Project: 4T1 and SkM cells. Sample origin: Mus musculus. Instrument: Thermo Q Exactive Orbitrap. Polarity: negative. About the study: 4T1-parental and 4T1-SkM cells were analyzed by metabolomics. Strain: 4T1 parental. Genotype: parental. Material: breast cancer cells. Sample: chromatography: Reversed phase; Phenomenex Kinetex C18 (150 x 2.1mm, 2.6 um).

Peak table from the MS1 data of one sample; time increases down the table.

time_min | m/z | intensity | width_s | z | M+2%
1.35 | 105.959 | 3.6e3 | 8 | - | -
1.36 | 163.039 | 3.7e3 | 5 | - | -
1.36 | 210.931 | 3.3e3 | 7 | - | -
1.37 | 126.038 | 4.8e3 | 5 | - | -
1.37 | 116.042 | 3.9e3 | 10 | - | -
1.38 | 241.119 | 1.8e4 | 2 | - | -
1.38 | 118.925 | 1.4e4 | 7 | - | -
1.38 | 104.928 | 3.8e3 | 23 | - | -
1.38 | 111.044 | 3.6e3 | 9 | - | -
1.38 | 167.070 | 3.2e3 | 9 | - | -
1.39 | 233.919 | 9.5e3 | 38 | - | -
1.39 | 214.939 | 5.7e3 | 28 | - | -
1.39 | 172.097 | 3.4e3 | 3 | - | -
1.39 | 185.056 | 3.3e3 | 6 | - | -
1.39 | 159.065 | 5.3e4 | 3 | - | -
1.39 | 271.940 | 3.4e3 | 5 | - | -
1.39 | 144.029 | 3.3e3 | 6 | - | -
1.39 | 222.120 | 3.1e3 | 3 | - | -
1.40 | 92.006 | 3.3e3 | 16 | - | -
1.41 | 121.030 | 8.1e3 | 5 | - | -
1.41 | 246.937 | 4.6e3 | 9 | - | -
1.41 | 166.974 | 4.1e3 | 7 | - | -
1.41 | 329.902 | 3.8e3 | 6 | - | -
1.41 | 299.099 | 3.0e3 | 3 | - | -
1.42 | 173.056 | 6.7e3 | 43 | - | -
1.42 | 145.050 | 5.9e3 | 9 | - | -
1.42 | 184.072 | 5.4e3 | 18 | - | -
1.42 | 194.929 | 3.1e3 | 5 | - | -
1.42 | 136.014 | 3.1e3 | 5 | - | -
1.43 | 269.212 | 5.1e3 | 26 | - | -
1.43 | 264.952 | 5.0e3 | 13 | - | -
1.43 | 221.963 | 4.4e3 | 9 | - | -
1.43 | 145.923 | 4.0e3 | 9 | - | -
1.43 | 123.038 | 3.2e3 | 6 | - | -
1.44 | 241.083 | 1.6e4 | 2 | - | -
1.44 | 287.088 | 1.4e4 | 2 | - | -
1.44 | 138.018 | 4.5e3 | 10 | - | -
1.44 | 150.055 | 4.3e3 | 7 | - | -
1.44 | 98.954 | 3.4e3 | 7 | - | -
1.45 | 164.949 | 5.2e3 | 20 | - | -
1.45 | 115.000 | 4.2e3 | 21 | - | -
1.45 | 153.066 | 3.5e3 | 5 | - | -
1.45 | 196.072 | 3.3e3 | 9 | - | -
1.45 | 97.028 | 3.2e3 | 7 | - | -
1.45 | 160.035 | 3.0e3 | 6 | - | -
1.45 | 154.086 | 3.4e3 | 12 | - | -
1.46 | 221.093 | 2.1e4 | 3 | - | -
1.46 | 145.024 | 3.9e3 | 8 | - | -
1.46 | 150.933 | 3.5e3 | 6 | - | -
1.46 | 149.035 | 3.2e3 | 7 | - | -
1.47 | 93.027 | 7.6e3 | 47 | - | -
1.47 | 145.051 | 7.5e3 | 10 | - | -
1.48 | 91.029 | 6.0e4 | 5 | - | -
1.48 | 137.054 | 8.6e3 | 47 | - | -
1.48 | 163.039 | 3.7e3 | 4 | - | -
1.48 | 89.034 | 3.7e3 | 6 | - | -
1.49 | 92.928 | 9.6e3 | 22 | - | -
1.49 | 247.935 | 5.9e3 | 34 | - | -
1.49 | 126.038 | 3.7e3 | 7 | - | -
1.50 | 116.042 | 4.0e3 | 15 | - | -
1.50 | 133.941 | 3.9e3 | 9 | - | -
1.50 | 197.118 | 3.8e3 | 13 | - | -
1.50 | 169.123 | 3.5e3 | 4 | - | -
1.50 | 147.067 | 2.8e3 | 3 | - | -
1.50 | 129.018 | 2.6e3 | 3 | - | -
1.51 | 114.030 | 8.0e3 | 42 | - | -
1.52 | 209.067 | 4.2e3 | 8 | - | -
1.52 | 312.095 | 3.9e4 | 3 | - | -
1.52 | 326.111 | 1.1e4 | 3 | - | -
1.52 | 156.920 | 7.9e3 | 29 | - | -
1.53 | 171.011 | 3.9e4 | 3 | - | -
1.53 | 95.979 | 6.2e3 | 27 | - | -
1.53 | 147.019 | 4.0e3 | 10 | - | -
1.53 | 266.089 | 3.6e3 | 2 | - | -
1.54 | 200.954 | 3.4e3 | 8 | - | -
1.55 | 76.968 | 4.1e3 | 7 | - | -
1.55 | 141.049 | 2.8e3 | 6 | - | -
1.55 | 93.000 | 2.6e3 | 3 | - | -
1.56 | 162.967 | 2.7e4 | 37 | - | -
1.56 | 156.040 | 9.8e3 | 48 | - | -
1.56 | 118.013 | 5.8e3 | 38 | - | -
1.56 | 193.962 | 5.8e3 | 28 | - | -
1.56 | 94.003 | 4.4e3 | 19 | - | -
1.56 | 343.140 | 4.1e3 | 3 | - | -
1.56 | 120.037 | 4.0e3 | 20 | - | -
1.56 | 109.003 | 3.8e3 | 6 | - | -
1.56 | 133.024 | 3.4e3 | 9 | - | -
1.56 | 129.018 | 3.2e3 | 6 | - | -
1.57 | 91.029 | 6.2e4 | 3 | - | -
1.57 | 172.957 | 1.7e4 | 26 | - | -
1.57 | 170.056 | 1.5e4 | 45 | - | -
1.57 | 257.925 | 1.3e4 | 35 | - | -
1.57 | 159.040 | 8.2e3 | 49 | - | -
1.57 | 134.972 | 7.9e3 | 23 | - | -
1.57 | 229.155 | 5.1e3 | 3 | - | -
1.57 | 242.911 | 5.0e3 | 25 | - | -
1.57 | 152.938 | 3.3e3 | 8 | - | -
1.57 | 140.045 | 4.5e4 | 50 | - | -
1.57 | 243.909 | 2.6e4 | 44 | - | -
1.57 | 117.029 | 1.8e4 | 49 | - | -
1.57 | 128.979 | 9.5e3 | 37 | - | -
1.57 | 144.040 | 4.8e3 | 28 | - | -
1.57 | 256.927 | 4.4e3 | 20 | - | -
1.57 | 211.929 | 3.8e3 | 7 | - | -
1.57 | 210.931 | 3.4e3 | 5 | - | -
1.57 | 197.067 | 3.2e3 | 6 | - | -
1.58 | 100.984 | 2.1e4 | 32 | - | -
1.58 | 138.030 | 1.5e4 | 18 | - | -
1.58 | 121.941 | 9.9e3 | 38 | - | -
1.58 | 108.923 | 7.1e3 | 12 | - | -
1.58 | 176.983 | 6.2e3 | 30 | - | -
1.58 | 200.067 | 4.7e3 | 35 | - | -
1.58 | 149.035 | 4.4e3 | 8 | - | -
1.58 | 271.940 | 3.6e3 | 2 | - | -
1.58 | 246.937 | 3.6e3 | 8 | - | -
1.58 | 150.055 | 2.6e3 | 4 | - | -
1.59 | 73.015 | 7.0e3 | 46 | - | -
1.59 | 100.963 | 4.2e3 | 21 | - | -
1.59 | 83.000 | 3.8e3 | 14 | - | -
1.59 | 153.913 | 3.4e3 | 12 | - | -
1.60 | 128.045 | 1.2e4 | 50 | - | -
1.60 | 84.019 | 1.2e4 | 45 | - | -
1.60 | 112.050 | 6.5e3 | 46 | - | -
1.60 | 135.019 | 6.3e3 | 41 | - | -
1.60 | 120.923 | 5.5e3 | 30 | - | -
1.60 | 116.078 | 4.0e3 | 22 | - | -
1.60 | 165.006 | 2.9e3 | 3 | - | -
1.60 | 149.023 | 2.6e3 | 3 | - | -
1.61 | 107.925 | 8.8e3 | 53 | - | -
1.61 | 221.963 | 5.1e3 | 4 | - | -
1.61 | 134.024 | 3.4e3 | 3 | - | -
1.61 | 130.956 | 3.0e3 | 2 | - | -
1.61 | 129.869 | 3.0e3 | 4 | - | -
1.62 | 135.956 | 7.6e3 | 38 | - | -
1.62 | 196.905 | 6.5e3 | 9 | - | -
1.62 | 179.947 | 5.4e3 | 31 | - | -
1.62 | 141.985 | 5.3e3 | 19 | - | -
1.62 | 156.000 | 3.8e3 | 10 | - | -
1.62 | 129.018 | 3.5e3 | 4 | - | -
1.62 | 158.006 | 3.4e3 | 13 | - | -
1.63 | 92.928 | 8.4e3 | 7 | - | -
1.63 | 130.050 | 6.9e3 | 51 | - | -
1.63 | 215.914 | 6.4e3 | 33 | - | -
1.63 | 191.947 | 5.2e3 | 24 | - | -
1.63 | 190.954 | 4.5e3 | 16 | - | -
1.63 | 196.072 | 3.2e3 | 6 | - | -
1.63 | 223.118 | 3.2e3 | 8 | - | -
1.63 | 218.853 | 2.9e3 | 4 | - | -
1.64 | 110.035 | 5.8e4 | 62 | - | -
1.64 | 73.039 | 1.2e4 | 54 | - | -
1.64 | 105.029 | 9.0e3 | 40 | - | -
1.64 | 147.040 | 5.2e3 | 35 | - | -
1.64 | 160.976 | 5.0e3 | 36 | - | -
1.64 | 140.071 | 4.2e3 | 16 | - | -
1.64 | 290.943 | 3.4e3 | 4 | - | -
1.64 | 144.974 | 2.8e3 | 3 | - | -
1.64 | 147.019 | 2.7e3 | 5 | - | -
1.64 | 103.002 | 3.0e4 | 32 | - | -
1.64 | 99.005 | 2.1e4 | 37 | - | -
1.64 | 165.931 | 1.1e4 | 39 | - | -
1.64 | 93.946 | 4.9e3 | 35 | - | -
1.64 | 143.914 | 4.0e3 | 5 | - | -
1.64 | 188.022 | 3.8e3 | 9 | - | -
1.64 | 343.140 | 2.8e3 | 3 | - | -
1.65 | 116.034 | 5.8e4 | 51 | - | -
1.65 | 112.039 | 1.4e4 | 62 | - | -
1.65 | 69.016 | 1.1e4 | 51 | - | -
1.65 | 219.851 | 6.8e3 | 35 | - | -
1.65 | 232.921 | 5.3e3 | 38 | - | -
1.65 | 139.014 | 4.5e3 | 27 | - | -
1.65 | 76.011 | 4.2e3 | 14 | - | -
1.65 | 196.921 | 3.7e3 | 15 | - | -
1.65 | 236.887 | 2.9e3 | 3 | - | -
1.66 | 72.008 | 3.3e4 | 57 | - | -
1.66 | 109.941 | 5.2e3 | 21 | - | -
1.66 | 202.108 | 5.2e3 | 2 | - | -
1.66 | 142.061 | 4.9e3 | 11 | - | -
1.66 | 133.941 | 3.6e3 | 6 | - | -
1.67 | 90.018 | 5.1e4 | 35 | - | -
1.67 | 118.925 | 1.9e4 | 5 | - | -
1.67 | 169.061 | 1.4e4 | 49 | - | -
1.67 | 131.045 | 1.3e4 | 42 | - | -
1.67 | 104.034 | 1.0e4 | 13 | - | -
1.67 | 85.039 | 9.5e3 | 11 | - | -
1.67 | 112.003 | 6.3e3 | 46 | - | -
1.67 | 158.056 | 4.8e3 | 28 | - | -
1.67 | 154.050 | 4.6e3 | 27 | - | -
1.67 | 144.029 | 3.5e3 | 3 | - | -
1.67 | 108.027 | 3.5e3 | 12 | - | -
1.68 | 129.029 | 3.8e4 | 50 | - | -
1.68 | 87.019 | 3.7e4 | 57 | - | -
1.68 | 127.050 | 3.7e4 | 50 | - | -
1.68 | 92.927 | 1.0e4 | 9 | - | -
1.68 | 126.018 | 7.5e3 | 47 | - | -
1.68 | 201.025 | 6.3e3 | 19 | - | -
1.68 | 115.002 | 4.7e3 | 19 | - | -
1.68 | 145.024 | 4.5e3 | 9 | - | -
1.68 | 187.072 | 4.4e3 | 5 | - | -
1.68 | 76.002 | 3.7e3 | 12 | - | -
1.68 | 303.961 | 3.5e3 | 3 | - | -
1.69 | 101.034 | 3.3e4 | 49 | - | -
1.69 | 66.008 | 6.7e3 | 38 | - | -
1.69 | 114.055 | 5.2e3 | 31 | - | -
1.69 | 171.040 | 4.3e3 | 30 | - | -
1.70 | 95.024 | 9.1e4 | 50 | - | -
1.70 | 180.033 | 5.2e4 | 2 | - | -
1.70 | 148.051 | 4.8e4 | 50 | - | -
1.70 | 98.035 | 2.2e4 | 50 | - | -
1.70 | 139.050 | 2.2e4 | 49 | - | -
1.70 | 157.061 | 1.8e4 | 55 | - | -
1.70 | 166.061 | 1.6e4 | 50 | - | -
1.70 | 175.062 | 1.4e4 | 12 | - | -
1.70 | 193.072 | 1.1e4 | 49 | - | -
1.70 | 65.997 | 1.1e4 | 55 | - | -
1.70 | 84.021 | 8.9e3 | 42 | - | -
1.70 | 162.930 | 8.4e3 | 7 | - | -
1.70 | 81.044 | 8.0e3 | 49 | - | -
1.70 | 137.046 | 7.7e3 | 43 | - | -
1.70 | 80.024 | 7.4e3 | 48 | - | -
1.70 | 151.061 | 6.5e3 | 16 | - | -
1.70 | 94.040 | 6.3e3 | 43 | - | -
1.70 | 153.066 | 4.5e3 | 11 | - | -
1.70 | 204.124 | 9.8e4 | 2 | - | -
1.70 | 82.028 | 9.1e4 | 50 | 1 | -
1.70 | 91.029 | 8.2e4 | 9 | - | -
1.70 | 276.182 | 6.7e4 | 2 | - | -
1.70 | 124.050 | 6.1e4 | 47 | - | -
1.70 | 165.018 | 5.2e4 | 2 | - | -
1.70 | 137.023 | 4.6e4 | 3 | - | -
1.70 | 134.035 | 3.7e4 | 50 | - | -
1.70 | 120.055 | 3.3e4 | 5 | - | -
1.70 | 132.056 | 3.2e4 | 4 | - | -
1.70 | 130.040 | 3.0e4 | 5 | - | -
1.70 | 123.055 | 3.0e4 | 9 | - | -
1.70 | 138.066 | 2.5e4 | 15 | - | -
1.70 | 163.062 | 2.2e4 | 7 | - | -
1.70 | 82.040 | 2.2e4 | 56 | - | -
1.70 | 150.066 | 2.0e4 | 8 | - | -
1.70 | 107.035 | 1.9e4 | 3 | - | -
1.70 | 118.040 | 1.9e4 | 7 | - | -
1.70 | 105.044 | 1.6e4 | 10 | - | -
1.70 | 178.061 | 1.2e4 | 48 | - | -
1.70 | 94.028 | 1.2e4 | 55 | - | -
1.70 | 128.070 | 1.2e4 | 62 | - | -
1.70 | 162.066 | 1.1e4 | 7 | - | -
1.70 | 104.024 | 1.0e4 | 49 | - | -
1.70 | 163.039 | 9.2e3 | 6 | - | -
1.70 | 119.024 | 8.8e3 | 50 | - | -
1.70 | 111.055 | 8.2e3 | 47 | - | -
1.70 | 238.913 | 8.1e3 | 6 | - | -
1.70 | 189.077 | 7.5e3 | 7 | - | -
1.70 | 160.051 | 7.3e3 | 10 | - | -
1.70 | 133.040 | 6.4e3 | 44 | - | -
1.70 | 158.938 | 6.4e3 | 16 | - | -
1.70 | 177.077 | 5.9e3 | 12 | - | -
1.70 | 67.029 | 4.3e3 | 24 | - | -
1.71 | 274.166 | 5.7e4 | 3 | - | -
1.71 | 247.119 | 4.2e4 | 2 | - | -
1.71 | 243.171 | 4.1e4 | 2 | - | -
1.71 | 230.140 | 2.4e4 | 2 | - | -
1.71 | 145.051 | 2.1e4 | 4 | - | -
1.71 | 259.119 | 1.5e4 | 6 | - | -
1.71 | 175.097 | 1.4e4 | 3 | - | -
1.71 | 135.055 | 8.1e3 | 5 | - | -
1.71 | 121.051 | 8.0e3 | 4 | - | -
1.72 | 260.187 | 8.4e4 | 2 | - | -
1.72 | 145.086 | 3.8e4 | 4 | - | -
1.72 | 199.097 | 2.9e4 | 4 | - | -
1.72 | 189.113 | 1.9e4 | 2 | - | -
1.72 | 133.051 | 1.5e4 | 4 | - | -
1.72 | 197.081 | 1.3e4 | 3 | - | -
1.72 | 215.092 | 1.2e4 | 3 | - | -
1.72 | 257.103 | 5.7e3 | 4 | - | -
1.73 | 227.092 | 6.9e4 | 2 | - | -
1.73 | 453.064 | 5.4e4 | 2 | - | -
1.73 | 171.047 | 2.7e4 | 3 | - | -
1.73 | 257.140 | 2.2e4 | 4 | - | -
1.73 | 154.086 | 2.0e4 | 2 | - | -
1.73 | 258.171 | 1.7e4 | 5 | - | -
1.73 | 155.107 | 1.4e4 | 6 | - | -
1.73 | 245.139 | 1.2e4 | 5 | - | -
1.73 | 161.935 | 1.2e4 | 7 | - | -
1.73 | 217.108 | 1.1e4 | 5 | - | -
1.73 | 229.108 | 9.9e3 | 4 | - | -
1.73 | 153.091 | 8.9e3 | 5 | - | -
1.73 | 181.086 | 8.3e3 | 6 | - | -
1.73 | 241.108 | 7.9e3 | 5 | - | -
1.73 | 170.081 | 7.0e3 | 15 | - | -
1.74 | 135.044 | 9.5e4 | 3 | - | -
1.74 | 101.059 | 9.1e4 | 7 | - | -
1.74 | 244.155 | 6.1e4 | 2 | - | -
1.74 | 183.102 | 5.8e4 | 3 | - | -
1.74 | 118.926 | 3.6e4 | 4 | - | -
1.74 | 273.135 | 2.3e4 | 3 | - | -
1.74 | 177.058 | 2.3e4 | 2 | - | -
1.74 | 167.019 | 1.7e4 | 3 | - | -
1.74 | 125.096 | 1.5e4 | 5 | - | -
1.74 | 243.124 | 1.4e4 | 5 | - | -
1.74 | 258.135 | 1.1e4 | 3 | - | -
1.74 | 225.113 | 1.1e4 | 5 | - | -
1.74 | 219.105 | 1.1e4 | 3 | - | -
1.74 | 124.039 | 1.0e4 | 60 | - | -
1.74 | 231.160 | 8.5e3 | 2 | - | -
1.74 | 195.066 | 7.3e3 | 3 | - | -
1.74 | 139.039 | 5.3e3 | 9 | - | -
1.75 | 160.935 | 9.5e4 | 6 | - | -
1.75 | 244.985 | 4.3e4 | 2 | - | -
1.75 | 287.150 | 3.9e4 | 2 | - | -
1.75 | 227.041 | 3.5e4 | 4 | - | -
1.75 | 179.071 | 3.4e4 | 2 | - | -
1.75 | 159.938 | 2.4e4 | 6 | - | -
1.75 | 239.129 | 2.1e4 | 3 | - | -
1.75 | 291.164 | 1.8e4 | 2 | - | -
1.75 | 231.123 | 1.5e4 | 3 | - | -
1.75 | 255.124 | 1.5e4 | 3 | - | -
1.75 | 171.077 | 1.3e4 | 5 | - | -
1.75 | 271.155 | 1.1e4 | 2 | - | -
1.76 | 241.574 | 9.9e4 | 2 | - | -
1.76 | 227.129 | 9.5e4 | 2 | - | -
1.76 | 115.919 | 7.7e4 | 12 | - | -
1.76 | 127.112 | 3.8e4 | 3 | - | -
1.76 | 275.150 | 2.6e4 | 2 | - | -
1.76 | 193.090 | 2.3e4 | 2 | - | -
1.76 | 179.056 | 1.9e4 | 37 | - | -
1.76 | 183.138 | 1.9e4 | 3 | - | -
1.76 | 233.121 | 1.8e4 | 2 | - | -
1.76 | 169.122 | 1.5e4 | 4 | - | -
1.76 | 195.138 | 1.3e4 | 2 | - | -
1.76 | 99.007 | 1.3e4 | 48 | - | -
1.76 | 311.114 | 1.1e4 | 4 | - | -
1.76 | 177.040 | 6.4e3 | 48 | - | -
1.76 | 185.092 | 5.5e3 | 7 | - | -
1.76 | 249.078 | 8.5e4 | 2 | 2 | -
1.76 | 497.168 | 8.0e4 | 3 | - | -
1.76 | 155.001 | 6.0e4 | 56 | - | -
1.76 | 235.101 | 3.4e4 | 5 | - | -
1.76 | 269.140 | 2.5e4 | 3 | - | -
1.76 | 237.113 | 2.2e4 | 2 | - | -
1.76 | 165.055 | 2.2e4 | 2 | - | -
1.76 | 141.127 | 2.1e4 | 2 | - | -
1.76 | 167.107 | 1.9e4 | 2 | - | -
1.76 | 391.209 | 1.7e4 | 2 | - | -
1.76 | 347.182 | 1.5e4 | 3 | - | -
1.76 | 361.197 | 1.1e4 | 2 | - | -
1.76 | 283.155 | 7.0e3 | 2 | - | -
1.77 | 140.985 | 1.1e5 | 40 | - | -
1.77 | 168.102 | 6.9e4 | 2 | - | -
1.77 | 369.228 | 6.7e4 | 2 | - | -
1.77 | 157.068 | 6.7e4 | 4 | - | -
1.77 | 161.045 | 4.0e4 | 13 | - | -
1.77 | 76.968 | 2.1e4 | 3 | - | -
1.77 | 313.166 | 1.5e4 | 2 | - | -
1.77 | 131.034 | 1.4e4 | 12 | - | -
1.77 | 285.171 | 8.9e3 | 2 | - | -
1.77 | 281.143 | 8.7e3 | 2 | - | -
1.77 | 159.047 | 8.5e3 | 3 | - | -
1.77 | 138.019 | 7.9e3 | 10 | - | -
1.77 | 383.010 | 7.4e3 | 2 | - | -
1.78 | 175.079 | 7.2e4 | 4 | 1 | -
1.78 | 301.166 | 5.3e4 | 2 | - | -
1.78 | 118.926 | 5.2e4 | 2 | - | -
1.78 | 251.113 | 4.3e4 | 3 | - | -
1.78 | 221.085 | 3.9e4 | 2 | - | -
1.78 | 209.085 | 3.9e4 | 5 | - | -
1.78 | 93.000 | 3.5e4 | 5 | - | -
1.78 | 319.044 | 3.5e4 | 6 | - | -
1.78 | 342.001 | 3.0e4 | 6 | - | -
1.78 | 283.119 | 2.9e4 | 1 | - | -
1.78 | 161.063 | 2.8e4 | 4 | - | -
1.78 | 305.033 | 2.7e4 | 3 | - | -
1.78 | 289.166 | 2.5e4 | 3 | - | -
1.78 | 177.095 | 2.1e4 | 4 | - | -
1.78 | 341.003 | 2.1e4 | 7 | - | -
1.78 | 261.026 | 2.0e4 | 2 | - | -
1.78 | 344.979 | 1.9e4 | 2 | - | -
1.78 | 199.170 | 1.8e4 | 23 | - | -
1.78 | 287.064 | 1.7e4 | 2 | - | -
1.78 | 197.154 | 1.6e4 | 3 | - | -
1.78 | 289.130 | 1.3e4 | 2 | - | -
1.78 | 158.126 | 1.3e4 | 34 | - | -
1.78 | 99.044 | 1.2e4 | 15 | - | -
1.78 | 253.112 | 1.2e4 | 3 | - | -
1.78 | 111.007 | 1.0e4 | 22 | - | -
1.78 | 279.127 | 9.9e3 | 3 | - | -
1.78 | 256.236 | 8.4e3 | 4 | - | -
1.78 | 132.899 | 8.0e3 | 2 | - | -
1.78 | 111.044 | 6.7e3 | 7 | - | -
1.78 | 120.037 | 6.5e3 | 3 | - | -
1.78 | 94.924 | 6.2e3 | 2 | - | -
1.78 | 249.153 | 9.2e4 | 1 | - | -
1.78 | 199.133 | 6.8e4 | 3 | - | -
1.78 | 136.890 | 5.9e4 | 3 | - | -
1.78 | 339.003 | 5.9e4 | 2 | - | -
1.78 | 223.100 | 5.6e4 | 5 | - | -
1.78 | 465.145 | 4.7e4 | 3 | - | -
1.78 | 479.160 | 4.0e4 | 2 | - | -
1.78 | 155.143 | 2.6e4 | 4 | - | -
1.78 | 122.023 | 2.2e4 | 36 | - | -
1.78 | 247.137 | 2.0e4 | 3 | - | -
1.78 | 104.952 | 2.0e4 | 18 | - | -
